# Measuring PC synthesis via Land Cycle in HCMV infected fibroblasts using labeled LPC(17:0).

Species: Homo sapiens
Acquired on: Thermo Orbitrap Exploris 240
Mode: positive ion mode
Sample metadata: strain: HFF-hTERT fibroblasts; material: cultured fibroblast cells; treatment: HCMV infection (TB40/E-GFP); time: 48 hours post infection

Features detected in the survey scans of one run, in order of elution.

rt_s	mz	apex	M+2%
549	688.5847	2.3e5	-
549	683.6293	1.7e5	-
549	828.6907	9.1e4	-
550	311.2944	9.8e4	-
550	631.6137	6.0e4	-
551	620.6338	3.6e5	-
552	660.6265	1.6e5	-
552	739.7645	1.0e5	-
552	288.9219	6.5e4	-
552	758.7226	5.2e4	-
553	831.6660	1.0e5	-
553	682.6704	7.2e4	-
553	769.7017	6.7e4	-
553	654.6030	6.5e4	-
554	852.6446	9.8e4	-
554	659.5584	6.5e4	-
555	870.6936	1.9e5	-
555	646.6492	5.1e4	-
555	664.6601	5.5e5	-
556	614.6232	1.9e5	-
556	686.6418	1.5e5	-
556	594.5818	1.1e5	-
556	763.7451	8.5e4	-
556	791.7760	7.5e4	-
556	694.6506	7.5e4	-
556	765.7799	6.4e4	-
556	690.6553	6.4e4	-
557	777.7602	5.5e5	-
557	676.6402	4.0e5	-
557	737.7490	3.4e5	-
557	688.5999	1.7e5	-
557	776.7642	1.2e5	-
557	871.6969	1.2e5	-
557	694.6816	1.1e5	-
557	852.6830	9.6e4	-
557	675.6457	8.6e4	-
557	740.6133	8.6e4	-
557	768.6706	7.6e4	-
557	716.6327	7.1e4	-
557	709.7177	6.9e4	-
557	697.6271	5.6e4	-
557	574.3161	5.3e4	-
558	679.4303	4.3e5	-
558	780.5505	2.4e5	-
558	749.7484	7.2e4	-
558	766.5349	6.4e4	-
560	658.6492	6.3e5	13
560	605.5480	2.8e5	-
560	698.6416	2.7e5	-
560	454.3971	2.6e5	-
560	583.5659	1.8e5	-
560	777.7792	1.2e5	-
560	691.5267	3.5e5	-
560	565.5552	3.0e5	-
560	752.6754	2.6e5	-
560	697.6077	2.0e5	-
560	743.5400	1.1e5	-
560	684.6855	9.0e4	-
560	831.7315	8.9e4	-
560	878.6988	8.8e4	-
560	692.6180	7.7e4	-
561	843.7303	1.1e5	-
561	653.5711	1.0e5	-
561	658.5884	5.6e4	-
561	631.4818	5.3e4	-
562	1300.1231	3.1e5	-
562	580.6023	2.1e5	-
562	625.2354	8.8e4	-
562	1023.7451	7.9e4	-
562	1005.7352	7.7e4	-
562	620.5607	7.3e4	-
562	537.4874	6.3e4	-
562	1047.7818	5.7e4	-
563	698.6648	4.9e5	13
563	770.7022	4.8e5	-
563	724.6807	4.8e5	-
563	669.6136	4.4e5	-
563	1267.1722	3.3e5	-
563	625.5762	3.1e5	-
563	686.6086	2.9e5	-
563	705.5165	2.9e5	30
563	783.5322	2.5e5	-
563	656.6182	2.2e5	-
563	732.5355	2.2e5	-
563	784.7179	2.2e5	-
563	1037.8340	2.1e5	-
563	691.5642	1.8e5	-
563	713.5461	1.6e5	-
563	709.5285	1.5e5	-
563	728.6558	9.6e4	-
563	700.6244	9.4e4	-
563	814.7099	8.5e4	-
563	794.6860	8.4e4	-
563	896.7087	7.2e4	-
563	812.7499	7.0e4	-
563	690.5684	5.7e4	-
563	835.2376	5.3e4	-
564	704.6905	1.3e5	-
564	769.7069	1.2e5	-
564	858.6933	7.6e4	-
564	402.2083	7.6e4	-
564	762.5568	6.4e4	-
564	613.1807	5.6e4	-
564	782.5670	5.5e4	-
564	485.2317	5.5e4	-
564	443.1848	5.1e4	-
564	817.7047	6.4e4	-
564	832.7016	5.3e4	-
565	634.6493	4.5e5	10
565	846.2910	4.2e5	58
565	928.7584	9.3e4	-
565	736.7727	5.8e4	-
566	674.6415	1.7e5	-
566	696.6860	1.2e5	-
566	753.7798	9.2e4	-
566	735.7697	5.5e4	-
566	656.6311	5.4e4	-
569	473.4329	1.0e5	-
569	678.6759	7.1e4	-
569	696.6133	1.1e5	-
569	451.4510	8.8e4	-
570	686.6418	4.0e5	12
570	765.7801	1.5e5	-
570	544.5089	1.4e5	-
570	549.4643	9.4e4	-
570	628.6025	6.7e4	-
570	884.7091	5.1e4	-
571	980.2770	5.3e5	71
573	854.6992	6.3e4	-
573	690.6753	5.1e4	-
573	672.6651	5.1e4	-
573	780.7070	1.1e5	-
573	725.6393	5.5e4	-
574	768.7069	3.0e5	12
574	509.4564	2.5e5	-
574	619.5634	5.6e4	-
574	503.4136	5.5e4	-
575	537.4877	1.5e5	-
575	719.5583	1.1e5	-
576	608.5976	4.9e5	8
576	709.7176	3.1e5	12
576	740.7123	1.5e5	-
576	324.3260	1.3e5	-
576	630.5794	1.3e5	-
576	856.7232	8.6e4	-
577	209.1172	4.5e5	-
577	695.7021	7.7e4	-
578	699.5958	6.7e4	-
578	648.6647	6.1e4	-
579	666.6758	3.8e5	8
579	872.7093	8.5e4	-
579	688.6573	7.2e4	-
579	830.6990	6.3e4	-
579	710.7017	6.2e4	-
579	930.7743	5.2e4	-
581	441.2977	6.2e4	-
583	678.6755	2.0e5	-
583	660.6652	1.9e5	-
583	914.7795	5.3e4	-
584	700.6573	1.2e5	-
585	762.2162	5.2e4	-
586	920.3099	2.1e5	58
586	879.2535	9.2e4	-
586	880.7553	5.3e4	-
587	878.7548	5.2e4	-
588	732.7223	6.4e4	-
589	1054.2958	5.8e5	79
589	740.6758	5.4e5	15
589	509.4563	5.1e5	-
589	719.5582	2.1e5	-
589	780.7067	1.5e5	-
589	725.6391	1.2e5	-
589	898.7247	7.6e4	-
589	771.5715	6.9e4	-
589	681.6022	5.0e4	-
590	635.5970	2.9e5	-
590	537.4876	2.9e5	-
590	675.5892	2.2e5	-
590	754.7275	1.9e5	-
590	670.6339	1.4e5	-
590	589.5163	6.0e4	-
590	711.6966	5.3e4	-
590	910.7480	5.1e4	-
590	668.6548	5.0e4	-
591	584.5610	1.4e5	-
591	610.5766	7.1e4	-
591	354.3366	5.7e4	-
592	680.6911	1.1e5	-
592	724.7173	1.1e5	-
593	451.4875	8.0e4	-
594	669.4402	6.1e4	-
594	685.4145	5.6e4	-
594	760.6438	5.5e4	-
596	724.6445	9.0e4	-
597	209.1172	4.2e5	-
598	258.2700	5.2e4	-
600	915.7642	7.3e4	-
601	501.4642	1.5e5	-
601	724.5269	8.5e4	-
601	710.6289	5.1e4	-
601	479.4822	1.5e5	-
601	496.5088	9.3e4	-
601	768.7432	5.1e4	-
603	679.6020	9.6e4	-
605	750.5425	7.7e4	-
606	796.7381	1.9e5	-
606	505.4978	1.5e5	-
606	994.3288	1.2e5	-
606	738.7330	6.4e4	-
606	766.7059	5.9e4	-
606	731.6155	3.6e5	-
606	522.5245	1.7e5	-
606	527.4798	1.1e5	-
606	537.4876	9.9e4	-
606	747.5892	6.1e4	-
606	383.3309	5.8e4	-
607	912.7637	7.2e4	-
607	632.5377	5.9e4	-
608	1129.3152	5.2e5	62
608	1128.3148	4.5e5	-
608	637.4930	5.3e4	-
609	736.6445	7.3e4	-
609	706.7066	5.3e4	-
611	493.4979	1.1e5	-
611	515.4798	8.3e4	-
611	510.5244	6.3e4	-
611	630.6181	6.3e4	-
612	952.7732	8.9e4	-
612	531.5136	5.5e4	-
613	1419.0059	7.9e4	-
613	548.5401	7.7e4	-
617	768.7067	2.2e5	12
617	537.4877	1.6e5	-
617	747.5894	9.9e4	-
617	808.7378	8.9e4	-
617	703.6204	8.7e4	-
617	663.6281	8.5e4	-
617	698.6649	7.7e4	-
617	782.7582	5.6e4	-
618	796.7380	3.3e5	17
618	752.7482	1.0e5	-
618	702.5431	7.1e4	-
618	753.6700	6.9e4	-
618	565.5189	6.4e4	-
619	708.7222	8.7e4	-
619	762.6599	7.1e4	-
619	846.7535	6.9e4	-
619	638.6078	5.7e4	-
620	1445.0216	9.9e4	51
620	613.5957	8.9e4	-
620	696.6860	8.2e4	-
620	617.5472	5.8e4	-
620	311.2944	5.9e4	-
621	519.5135	7.5e4	-
622	536.5401	7.2e4	-
622	834.7535	5.2e4	-
624	750.6597	8.2e4	-
624	479.5185	7.6e4	-
625	1433.0213	9.6e4	-
626	1202.3335	4.7e5	108
627	1471.0374	5.8e4	-
627	1475.9908	5.7e4	-
628	738.6601	1.6e5	-
628	822.7537	1.3e5	-
628	743.6151	5.4e4	-
629	812.6543	1.6e5	-
629	896.7477	9.8e4	-
629	897.7513	9.7e4	-
629	655.5656	9.5e4	-
629	795.6278	6.5e4	-
632	529.4954	2.0e5	-
632	1459.0372	5.4e4	-
633	507.5135	3.4e5	-
633	524.5401	1.7e5	-
633	776.6754	7.0e4	-
633	681.5812	1.0e5	-
634	1447.0374	1.4e5	39
635	1451.9921	9.6e4	44
636	838.7849	4.1e5	-
636	660.5690	2.1e5	37
636	744.6627	1.3e5	-
636	665.5244	8.5e4	-
636	1026.7919	6.2e4	-
636	914.7793	6.0e4	-
637	533.5292	4.2e5	10
637	550.5558	3.8e5	-
637	555.5110	2.2e5	-
637	634.6494	8.1e4	-
637	760.6499	7.2e4	-
638	848.7689	2.1e5	17
638	769.6307	1.1e5	-
638	764.6754	3.9e5	-
638	757.6308	7.0e4	-
640	753.6793	1.1e5	-
640	1473.0527	8.3e4	-
642	543.5112	6.8e4	-
643	752.6755	2.0e5	-
643	836.7691	1.6e5	-
643	521.5291	1.1e5	-
643	559.5447	6.6e4	-
643	538.5558	6.3e4	-
643	576.5713	5.6e4	-
643	1276.3533	4.2e5	-
644	1461.0529	9.2e4	-
644	736.7535	7.2e4	-
644	780.7796	6.1e4	-
645	759.6464	3.2e5	-
645	824.7693	2.4e5	21
645	796.7380	1.5e5	-
645	1466.0079	5.1e4	-
647	790.6910	2.5e5	-
647	874.7846	1.9e5	-
647	795.6464	8.0e4	-
647	740.6758	2.5e5	17
647	1063.8015	7.9e4	-
647	745.6309	7.2e4	-
648	916.7953	6.7e4	-
648	674.6293	5.6e4	-
650	822.7899	7.5e4	-
651	783.6463	9.9e4	-
651	923.7708	6.5e4	-
652	778.6911	3.7e5	-
652	862.7846	2.2e5	18
652	564.5711	9.3e4	-
652	547.5448	7.1e4	-
654	892.7375	3.6e5	-
654	976.8315	1.6e5	-
654	897.6927	7.4e4	-
654	1476.0717	6.1e4	-
655	531.5111	7.2e4	-
655	504.3127	6.3e4	-
656	771.6463	2.0e5	-
657	850.7846	4.9e5	19
657	836.7693	1.0e5	-
657	808.7381	6.1e4	-
657	1475.0679	7.4e4	-
659	816.7062	5.9e4	-
660	1350.3725	3.1e5	-
660	804.7067	2.1e5	22
660	888.8002	1.4e5	-
660	809.6624	6.0e4	-
663	535.5448	2.3e5	-
663	552.5714	1.5e5	-
663	557.5266	1.2e5	-
663	636.6650	5.3e4	-
665	797.6619	3.2e5	14
665	862.7848	1.5e5	-
665	834.7537	8.6e4	-
666	813.6360	6.1e4	-
666	561.5603	2.8e5	-
666	866.8138	1.2e5	-
666	662.6808	6.2e4	-
667	578.5869	2.4e5	-
667	583.5424	1.0e5	-
667	868.7375	9.5e4	-
667	953.8348	5.3e4	-
669	864.8003	5.4e5	-
669	850.7848	1.4e5	-
670	785.6619	2.0e5	-
670	822.7536	6.5e4	-
670	1138.3203	5.4e4	-
670	559.4933	5.2e4	-
671	964.8314	2.8e5	19
671	936.8002	1.4e5	-
671	915.6826	1.3e5	-
671	921.7642	9.7e4	-
671	976.8317	8.4e4	-
671	950.8158	6.1e4	-
671	660.3528	5.1e4	-
671	899.7084	6.3e5	-
672	787.6785	1.2e5	-
672	820.7741	1.1e5	-
672	921.8943	8.4e4	-
673	866.8167	3.0e5	-
673	549.5604	1.3e5	-
673	571.5423	6.2e4	-
673	587.5759	5.2e4	-
674	818.7223	5.8e5	15
674	902.8158	4.7e5	19
674	885.6718	4.5e5	21
674	863.6898	4.4e5	22
674	922.7639	2.1e5	-
674	773.6619	2.0e5	-
674	823.6776	1.6e5	-
674	839.7879	9.6e4	-
674	937.7823	7.8e4	-
674	566.5869	7.5e4	-
675	852.8003	6.3e5	20
675	950.7951	3.2e5	26
675	907.7270	1.9e5	-
675	901.6452	1.0e5	-
675	830.7222	7.0e4	-
675	447.1561	5.8e4	-
675	665.3082	5.6e4	-
675	490.3163	5.4e4	-
675	850.8209	1.9e5	-
676	1424.3910	2.7e5	-
678	851.8241	9.2e4	-
678	617.5264	8.6e4	-
678	720.6647	5.7e4	-
